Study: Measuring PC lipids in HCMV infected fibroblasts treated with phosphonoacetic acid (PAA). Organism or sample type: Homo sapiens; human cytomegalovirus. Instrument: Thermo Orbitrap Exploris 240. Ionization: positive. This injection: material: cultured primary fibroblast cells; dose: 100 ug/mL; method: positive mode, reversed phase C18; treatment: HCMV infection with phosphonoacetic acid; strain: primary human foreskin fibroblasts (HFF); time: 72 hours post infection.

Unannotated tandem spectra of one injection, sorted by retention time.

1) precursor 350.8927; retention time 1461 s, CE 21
53.0443 (15), 90.9766 (20), 102.1280 (16), 187.7801 (17), 203.0854 (100), 300.3305 (16), 350.8894 (19)

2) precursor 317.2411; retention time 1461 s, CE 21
95.9869 (18), 124.0350 (20), 192.1760 (19), 203.0861 (100), 221.2352 (17), 231.9266 (18), 241.1252 (16), 267.9612 (19)

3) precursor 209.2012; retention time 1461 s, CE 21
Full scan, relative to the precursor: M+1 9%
78.0498 (2), 116.0459 (2), 138.1830 (2), 149.0234 (2), 177.0527 (2), 209.2012 (100)

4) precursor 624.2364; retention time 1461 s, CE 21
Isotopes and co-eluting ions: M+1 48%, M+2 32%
221.0844 (58), 239.0946 (42), 293.1083 (26), 295.1028 (76), 413.9081 (29), 605.7599 (28), 624.2360 (100)

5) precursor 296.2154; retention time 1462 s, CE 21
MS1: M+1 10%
54.0411 (6), 90.9767 (9), 125.1076 (25), 203.0853 (45), 207.1859 (53), 296.2151 (100)

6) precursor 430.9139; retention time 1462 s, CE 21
58.0343 (44), 80.9866 (51), 103.0000 (48), 158.9642 (100), 192.2316 (51), 192.8595 (49), 294.8781 (59), 298.0449 (50), 313.8817 (48), 352.4364 (46)

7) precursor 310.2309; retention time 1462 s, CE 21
58.1516 (21), 62.6540 (22), 71.5287 (18), 71.6715 (22), 81.1073 (24), 88.2037 (25), 97.2974 (22), 207.1856 (73), 310.2317 (100)

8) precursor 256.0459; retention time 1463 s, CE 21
81.1128 (9), 86.9193 (7), 194.0092 (69), 202.0655 (10), 203.0852 (35), 256.0460 (100)

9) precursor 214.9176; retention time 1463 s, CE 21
50.0059 (37), 70.1005 (48), 74.0964 (55), 154.1588 (76), 186.9225 (55), 214.9175 (100)

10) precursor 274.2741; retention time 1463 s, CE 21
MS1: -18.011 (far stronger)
56.4373 (16), 72.6632 (13), 90.6636 (14), 125.4686 (14), 218.6284 (17), 274.2741 (100)

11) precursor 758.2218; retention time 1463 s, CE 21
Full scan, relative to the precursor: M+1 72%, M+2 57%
203.0851 (15), 221.0843 (10), 281.0512 (11), 299.0618 (28), 355.0696 (12), 359.0282 (22), 415.0365 (10), 429.0896 (13), 503.1079 (11), 758.2219 (100)

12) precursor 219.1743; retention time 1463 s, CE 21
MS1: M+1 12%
54.9017 (5), 77.8773 (6), 122.1620 (6), 214.9377 (6), 219.1741 (100)

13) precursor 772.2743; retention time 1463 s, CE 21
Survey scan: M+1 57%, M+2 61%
130.1282 (18), 145.8985 (16), 202.0774 (100), 397.1658 (18), 507.2503 (16), 768.7087 (19)

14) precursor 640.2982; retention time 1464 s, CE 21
114.0302 (27), 118.9496 (27), 202.0780 (100), 234.2029 (37), 453.9744 (34)

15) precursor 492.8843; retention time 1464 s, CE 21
102.1277 (100), 158.9641 (65), 202.0777 (78), 203.0831 (22), 297.9792 (23), 478.5439 (19), 492.8827 (33)

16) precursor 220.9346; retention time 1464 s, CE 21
75.8765 (15), 90.9766 (75), 163.1467 (15), 165.0546 (29), 202.0777 (100), 203.1068 (17)

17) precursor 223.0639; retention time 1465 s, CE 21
50.0372 (18), 91.9923 (18), 202.0775 (100), 223.0631 (96)

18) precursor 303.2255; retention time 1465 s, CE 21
62.0446 (15), 94.9377 (15), 102.1278 (35), 119.0659 (14), 171.7983 (13), 183.0699 (14), 202.0776 (100), 202.9541 (14), 227.9245 (14)

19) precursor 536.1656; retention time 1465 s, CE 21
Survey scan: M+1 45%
104.8657 (20), 146.9420 (19), 200.1274 (19), 202.0776 (100), 292.6958 (18), 299.0616 (37), 406.7337 (21), 413.1938 (19), 414.3916 (21), 536.1644 (40)

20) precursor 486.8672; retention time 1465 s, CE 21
148.1300 (18), 178.0270 (17), 202.0780 (100), 203.0850 (19), 215.8961 (15), 307.3227 (19), 329.3964 (18), 350.8944 (23), 359.4263 (18), 437.8646 (20)

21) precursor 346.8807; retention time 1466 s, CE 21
56.0829 (17), 61.0666 (18), 76.9904 (18), 80.9479 (51), 108.8698 (17), 202.0773 (100), 223.9085 (17)

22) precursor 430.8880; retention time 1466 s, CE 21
55.0728 (15), 96.9216 (17), 145.1830 (14), 158.9638 (32), 202.0777 (100), 274.7879 (14), 336.6911 (16), 430.8876 (21)

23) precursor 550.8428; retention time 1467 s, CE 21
69.9669 (14), 80.1146 (13), 80.9477 (14), 203.0853 (100), 519.0895 (17), 531.7617 (14)

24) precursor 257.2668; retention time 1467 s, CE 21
133.1224 (12), 257.2667 (100)

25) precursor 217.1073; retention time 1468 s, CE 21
73.9450 (5), 155.0704 (11), 173.0810 (16), 200.9264 (5), 217.1064 (100)

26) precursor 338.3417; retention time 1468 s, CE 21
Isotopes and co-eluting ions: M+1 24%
66.8845 (13), 114.1298 (13), 167.8837 (13), 183.2006 (15), 259.1684 (13), 333.3365 (13), 338.3426 (100)

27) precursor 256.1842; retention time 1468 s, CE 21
68.9752 (1), 122.8331 (1), 153.9313 (2), 194.0093 (12), 256.1842 (100)

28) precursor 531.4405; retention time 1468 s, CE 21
57.6711 (83), 69.5532 (80), 82.2932 (100), 83.4733 (96), 114.0814 (89), 125.0075 (74), 185.2462 (83)

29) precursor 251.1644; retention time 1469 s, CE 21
91.0906 (18), 121.9164 (20), 223.0754 (25), 251.1637 (100)

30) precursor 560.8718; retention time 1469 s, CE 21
64.0798 (11), 71.0330 (11), 131.9751 (11), 150.0580 (13), 158.9640 (23), 203.0851 (100), 239.1077 (11), 274.2725 (13), 446.1385 (13)

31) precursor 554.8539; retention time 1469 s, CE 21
69.9146 (14), 158.9644 (16), 184.8274 (13), 203.0851 (100), 203.0957 (13), 546.2894 (12), 554.8575 (16)

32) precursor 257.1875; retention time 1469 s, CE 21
52.0036 (11), 60.9365 (13), 190.0429 (10), 201.2241 (12), 215.9841 (13), 257.1878 (100)

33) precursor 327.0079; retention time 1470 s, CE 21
85.0615 (17), 203.0855 (100), 211.0238 (18)

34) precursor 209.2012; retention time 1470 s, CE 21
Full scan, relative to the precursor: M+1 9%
89.8722 (2), 180.1259 (2), 209.2011 (100)

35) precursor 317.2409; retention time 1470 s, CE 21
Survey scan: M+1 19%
102.1277 (100), 214.1953 (30), 299.1630 (37)

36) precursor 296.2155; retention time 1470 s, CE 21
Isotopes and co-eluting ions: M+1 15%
60.9374 (6), 125.1074 (25), 135.9688 (7), 203.0852 (37), 207.1861 (36), 278.7622 (6), 296.2155 (100)

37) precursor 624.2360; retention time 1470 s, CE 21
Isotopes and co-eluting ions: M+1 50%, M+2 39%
65.8835 (28), 113.8615 (35), 221.0845 (34), 239.0940 (36), 295.1039 (46), 360.7952 (35), 397.9272 (34), 399.0525 (33), 452.8299 (28), 624.2358 (100)

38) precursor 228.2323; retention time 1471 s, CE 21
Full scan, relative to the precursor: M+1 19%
100.9257 (6), 107.8804 (5), 160.1414 (6), 179.1821 (6), 203.0855 (47), 213.0471 (6), 228.2321 (100)

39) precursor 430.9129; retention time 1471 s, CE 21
60.0406 (43), 90.0827 (41), 97.1173 (37), 98.9843 (76), 127.8867 (33), 158.9640 (100), 184.1067 (38), 208.9534 (41), 414.6593 (40)

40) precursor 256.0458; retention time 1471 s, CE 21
52.0786 (7), 122.0893 (6), 133.0634 (7), 194.0092 (54), 256.0458 (100)

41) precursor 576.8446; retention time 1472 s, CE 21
80.0906 (18), 179.9026 (18), 203.0854 (100), 412.6991 (19)

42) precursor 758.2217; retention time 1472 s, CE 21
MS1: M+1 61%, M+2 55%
203.0857 (15), 239.0954 (7), 281.0516 (9), 299.0619 (33), 355.0701 (10), 359.0287 (11), 415.0374 (12), 429.0883 (10), 503.1073 (14), 758.2211 (100)

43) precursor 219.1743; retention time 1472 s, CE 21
67.0197 (8), 77.0433 (7), 92.9156 (7), 160.0815 (6), 219.1742 (100)

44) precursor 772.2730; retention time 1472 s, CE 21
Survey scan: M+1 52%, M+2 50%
203.0856 (100), 221.0833 (19), 238.2543 (17), 299.0615 (19), 310.7196 (18), 391.9538 (17), 410.1595 (14), 425.6986 (15), 489.2696 (19), 772.2760 (22)

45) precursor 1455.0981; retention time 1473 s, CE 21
289.9317 (92), 361.2625 (99), 361.2914 (96), 505.7459 (97), 638.7428 (97), 692.4588 (93), 692.8868 (92), 1017.0886 (99), 1066.9056 (100)

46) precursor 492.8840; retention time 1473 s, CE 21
90.0500 (18), 92.0639 (17), 102.1277 (100), 158.9642 (58), 334.3853 (17), 364.1683 (17), 390.3344 (18), 450.0794 (21), 461.3784 (18), 492.8842 (42)

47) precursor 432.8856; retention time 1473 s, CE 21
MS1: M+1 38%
81.9160 (16), 110.1135 (18), 203.0854 (100), 359.0136 (20)

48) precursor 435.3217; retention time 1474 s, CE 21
111.9246 (70), 143.0462 (78), 289.9766 (83), 324.0577 (69), 357.1187 (82), 409.9523 (80), 424.7419 (100)

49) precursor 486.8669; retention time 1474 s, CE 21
67.1002 (77), 74.8734 (94), 129.0573 (77), 155.0710 (68), 180.2146 (69), 248.0874 (100)

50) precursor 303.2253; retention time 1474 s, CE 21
102.1277 (100), 145.9940 (35), 280.3143 (35)

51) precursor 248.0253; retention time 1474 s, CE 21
59.4381 (13), 61.6708 (13), 67.1068 (12), 69.1160 (13), 74.3435 (13), 162.7416 (13), 167.7201 (13), 168.5225 (12), 210.3631 (13), 248.0257 (100)

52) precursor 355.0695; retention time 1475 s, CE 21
67.0289 (10), 113.8778 (10), 141.1218 (11), 188.7802 (13), 285.0089 (16), 355.0701 (100)

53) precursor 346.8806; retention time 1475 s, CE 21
67.9437 (31), 80.9479 (100), 82.1050 (25), 249.1631 (27), 257.0947 (31), 269.8268 (31), 310.2691 (31), 321.7379 (34)

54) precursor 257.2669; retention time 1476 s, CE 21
121.8685 (8), 202.0780 (39), 203.0844 (10), 257.2667 (100)

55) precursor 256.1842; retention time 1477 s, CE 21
55.0802 (2), 59.0489 (1), 74.0421 (2), 166.0327 (2), 194.0091 (14), 202.0780 (9), 203.0835 (3), 256.1842 (100)

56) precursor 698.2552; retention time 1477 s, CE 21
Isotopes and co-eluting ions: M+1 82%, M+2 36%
103.9499 (18), 202.0780 (96), 221.0840 (31), 225.0427 (23), 239.0950 (31), 245.9563 (21), 299.0619 (23), 369.1220 (23), 424.4042 (16), 698.2526 (100)

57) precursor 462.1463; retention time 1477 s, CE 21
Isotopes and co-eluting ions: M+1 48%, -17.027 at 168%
87.9125 (15), 89.9764 (15), 202.0775 (100), 217.9231 (14)

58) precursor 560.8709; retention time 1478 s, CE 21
137.8206 (15), 158.9643 (32), 180.8628 (15), 202.0778 (100), 231.2008 (15), 246.8466 (14), 312.8577 (14), 406.9054 (18), 424.8963 (16), 441.6738 (14)

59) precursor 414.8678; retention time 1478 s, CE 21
80.9479 (38), 164.8307 (15), 191.7923 (15), 202.0777 (100), 214.0103 (17), 295.7013 (14), 302.1429 (20)

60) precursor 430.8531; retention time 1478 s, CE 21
98.9843 (24), 127.1477 (18), 138.0936 (18), 158.9639 (40), 174.8893 (16), 177.8431 (17), 202.0781 (100), 203.0850 (27), 320.1834 (17), 346.8703 (16)

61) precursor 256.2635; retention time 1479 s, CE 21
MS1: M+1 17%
194.0092 (13), 203.0850 (11), 254.0064 (1), 256.2633 (100)

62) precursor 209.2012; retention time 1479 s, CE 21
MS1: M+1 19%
50.9728 (2), 63.0874 (2), 149.0230 (3), 194.1948 (2), 209.2011 (100)

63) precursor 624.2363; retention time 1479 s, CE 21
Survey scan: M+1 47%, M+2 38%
75.8849 (35), 202.8638 (33), 221.0844 (50), 239.0942 (47), 248.8067 (36), 295.1004 (36), 369.1212 (40), 455.9460 (46), 624.2354 (100)

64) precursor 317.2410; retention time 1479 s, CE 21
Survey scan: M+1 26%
102.1277 (55), 145.0646 (16), 173.8776 (17), 203.0850 (100), 221.9026 (19)

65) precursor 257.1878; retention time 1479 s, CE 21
134.9537 (9), 158.9557 (9), 203.0851 (79), 257.1876 (100)

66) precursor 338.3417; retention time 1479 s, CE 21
54.2645 (13), 55.0602 (13), 55.1719 (12), 101.5456 (13), 202.7271 (16), 310.1950 (12), 338.3417 (100)

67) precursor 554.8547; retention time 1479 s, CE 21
203.0851 (100), 333.3665 (18)

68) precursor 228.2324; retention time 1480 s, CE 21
68.1074 (6), 68.8010 (8), 91.7913 (6), 97.7888 (7), 169.9260 (8), 172.6352 (7), 189.5146 (9), 193.4942 (7), 228.2323 (100)

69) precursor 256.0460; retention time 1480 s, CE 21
194.0095 (51), 212.7666 (8), 256.0457 (100)

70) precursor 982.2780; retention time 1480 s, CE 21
105.3542 (100), 163.5040 (77), 475.0340 (92)

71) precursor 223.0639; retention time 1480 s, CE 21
54.9692 (14), 61.9761 (15), 63.9605 (15), 149.0236 (24), 165.8048 (16), 223.0634 (100)

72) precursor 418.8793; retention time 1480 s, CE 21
67.0248 (12), 75.1042 (13), 124.0691 (15), 134.0726 (12), 176.0164 (13), 203.0850 (100), 266.1302 (14), 282.9055 (21), 340.1616 (14)

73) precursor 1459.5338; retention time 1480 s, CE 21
219.8691 (88), 410.0157 (100), 524.5321 (94), 635.1232 (95), 942.1274 (91)

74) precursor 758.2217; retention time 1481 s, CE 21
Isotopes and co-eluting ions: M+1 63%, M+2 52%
203.0859 (22), 239.0951 (8), 281.0514 (11), 299.0618 (34), 355.0699 (9), 359.0284 (21), 415.0369 (12), 429.0884 (17), 503.1080 (9), 758.2215 (100)

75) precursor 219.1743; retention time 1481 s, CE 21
203.0852 (53), 219.1742 (100)

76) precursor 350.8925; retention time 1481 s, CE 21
52.9375 (91), 90.9768 (93), 242.2716 (85), 275.0818 (100)

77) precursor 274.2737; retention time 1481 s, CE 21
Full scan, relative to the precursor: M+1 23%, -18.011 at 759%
63.9041 (13), 65.9004 (14), 72.0044 (13), 127.1115 (16), 136.1199 (14), 193.8037 (13), 274.2743 (100)

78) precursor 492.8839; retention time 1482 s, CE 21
102.1277 (100), 141.8363 (22), 158.9640 (82), 302.1596 (23), 317.7809 (22), 356.9085 (44), 445.9747 (24), 492.8857 (32)

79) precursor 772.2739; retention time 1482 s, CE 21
133.8722 (89), 234.7914 (100), 365.9955 (98), 372.9606 (95)

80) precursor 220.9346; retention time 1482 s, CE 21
54.9592 (17), 60.0431 (22), 90.9765 (100)

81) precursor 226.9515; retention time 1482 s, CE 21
90.9767 (44), 102.1279 (22), 154.1596 (25), 203.0850 (100), 206.2109 (20)

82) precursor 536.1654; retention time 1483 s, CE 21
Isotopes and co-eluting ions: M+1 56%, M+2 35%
242.2800 (33), 299.0612 (58), 368.6545 (39), 462.0461 (30), 536.1644 (100)

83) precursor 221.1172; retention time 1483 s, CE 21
83.0387 (7), 90.9766 (45), 153.0674 (7), 193.1223 (11), 203.0854 (46), 221.1173 (100)

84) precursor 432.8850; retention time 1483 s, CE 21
102.8932 (18), 200.9400 (15), 203.0859 (100), 232.9267 (16), 351.3315 (18)

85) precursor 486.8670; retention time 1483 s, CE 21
62.9703 (82), 92.9045 (92), 123.0700 (85), 181.0368 (80), 228.2786 (100)

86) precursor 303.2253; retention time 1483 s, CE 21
55.0196 (70), 55.3811 (76), 61.7086 (65), 62.8068 (81), 71.4170 (67), 90.5185 (71), 102.1278 (100), 112.7544 (65), 207.7051 (67), 224.7905 (70)

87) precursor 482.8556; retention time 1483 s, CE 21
59.8379 (14), 70.0407 (16), 72.5024 (14), 203.0852 (100)

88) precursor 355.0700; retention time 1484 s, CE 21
73.0467 (16), 203.0856 (76), 206.9530 (11), 355.0698 (100)

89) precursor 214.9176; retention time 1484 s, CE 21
74.0966 (100), 130.8637 (57), 154.1592 (64), 155.8615 (68), 186.9232 (76), 194.7898 (49), 195.8309 (51), 202.0653 (99), 214.9178 (82)

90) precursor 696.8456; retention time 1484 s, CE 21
203.1105 (80), 251.9451 (82), 318.1302 (67), 327.2669 (76), 335.9711 (74), 417.7587 (73), 424.8968 (100), 497.3120 (70), 624.7661 (86), 680.2952 (74)

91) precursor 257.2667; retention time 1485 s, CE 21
107.0183 (9), 162.9581 (9), 168.9955 (9), 205.9200 (8), 245.0137 (9), 257.2671 (100)

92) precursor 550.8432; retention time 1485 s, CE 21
59.2370 (84), 76.6644 (85), 94.2008 (90), 106.9867 (89), 123.6485 (83), 140.7100 (82), 143.2863 (98), 189.0961 (88), 254.1681 (100)

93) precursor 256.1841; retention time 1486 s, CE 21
56.0144 (2), 80.0483 (2), 82.8679 (2), 102.9931 (2), 185.9132 (2), 194.0093 (13), 203.0849 (12), 256.1841 (100)

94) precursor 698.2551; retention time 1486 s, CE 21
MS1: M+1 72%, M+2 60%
106.9029 (18), 221.0844 (64), 225.0432 (21), 239.0957 (25), 295.1039 (36), 369.1219 (40), 540.5945 (21), 618.7916 (18), 669.5591 (18), 698.2540 (100)

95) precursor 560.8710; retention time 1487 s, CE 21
63.0297 (18), 158.9641 (37), 203.0852 (100), 244.7421 (18), 288.9227 (27), 323.7660 (18), 424.8951 (22)

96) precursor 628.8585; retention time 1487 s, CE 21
99.9587 (15), 158.9639 (25), 165.0813 (15), 203.0854 (100), 258.7109 (16), 356.9084 (22), 607.1469 (18)

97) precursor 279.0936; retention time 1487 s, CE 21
80.9480 (32), 92.0373 (12), 104.0315 (16), 149.0235 (100), 167.0337 (21), 203.0852 (77), 205.1471 (15), 227.8874 (13), 279.0924 (94)

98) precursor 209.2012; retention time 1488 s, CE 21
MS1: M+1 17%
70.9939 (2), 132.8730 (2), 149.0233 (3), 154.1075 (2), 209.2011 (100)

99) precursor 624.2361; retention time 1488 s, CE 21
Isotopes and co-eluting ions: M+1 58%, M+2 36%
72.0401 (36), 228.7560 (30), 239.0943 (41), 241.1252 (27), 294.6829 (33), 295.1037 (37), 369.1225 (40), 482.2233 (29), 540.8819 (29), 624.2361 (100)

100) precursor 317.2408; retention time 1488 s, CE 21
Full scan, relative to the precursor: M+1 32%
95.0241 (28), 102.1278 (100), 213.9759 (21)
